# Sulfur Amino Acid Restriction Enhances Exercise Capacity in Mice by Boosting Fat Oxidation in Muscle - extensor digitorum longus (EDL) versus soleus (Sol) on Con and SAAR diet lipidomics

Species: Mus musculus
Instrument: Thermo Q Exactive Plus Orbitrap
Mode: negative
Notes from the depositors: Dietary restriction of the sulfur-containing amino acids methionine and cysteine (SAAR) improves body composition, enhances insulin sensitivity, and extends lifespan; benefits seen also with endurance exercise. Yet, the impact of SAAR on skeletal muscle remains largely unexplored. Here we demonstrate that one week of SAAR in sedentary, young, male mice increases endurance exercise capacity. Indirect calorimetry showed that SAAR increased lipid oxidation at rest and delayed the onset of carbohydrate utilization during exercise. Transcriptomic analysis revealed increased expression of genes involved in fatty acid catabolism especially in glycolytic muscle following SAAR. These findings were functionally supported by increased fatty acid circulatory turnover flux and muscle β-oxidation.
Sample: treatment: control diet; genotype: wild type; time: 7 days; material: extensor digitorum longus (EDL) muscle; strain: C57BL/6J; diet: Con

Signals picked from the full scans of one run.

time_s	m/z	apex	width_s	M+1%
583	397.332	1.7e5	15	-
583	388.285	1.4e5	4	-
583	558.449	1.3e5	6	-
583	531.429	1.2e5	7	-
583	298.193	1.2e5	15	-
583	813.430	1.2e5	17	-
583	271.119	9.2e4	120	-
584	541.426	7.0e5	8	43
584	481.427	6.0e5	13	28
584	563.409	4.8e5	8	45
584	289.217	4.6e5	10	23
584	379.247	3.1e5	8	-
584	544.422	1.7e5	13	-
584	771.469	1.5e5	10	72
584	363.291	1.1e5	42	-
584	460.083	1.1e5	6	-
584	458.086	1.0e5	4	-
586	275.202	3.2e5	13	-
586	645.412	1.4e5	10	-
586	287.202	1.2e5	17	-
587	685.396	2.0e5	20	58
587	701.392	1.3e5	11	-
587	391.209	1.1e5	7	-
587	737.641	1.0e5	8	-
587	480.414	9.8e4	7	-
587	740.616	9.4e4	7	-
587	223.028	9.4e4	8	-
587	215.129	8.9e4	10	-
589	301.047	3.6e5	8	-
589	559.227	1.7e5	18	-
589	551.409	1.3e5	8	-
589	569.458	1.1e5	10	-
589	931.573	8.6e4	13	-
589	662.970	8.6e4	13	-
590	810.493	2.5e5	27	-
590	719.427	1.9e5	14	58
590	853.508	1.7e5	14	-
590	337.237	1.3e5	10	-
590	973.630	1.2e5	15	-
590	553.228	1.0e5	7	-
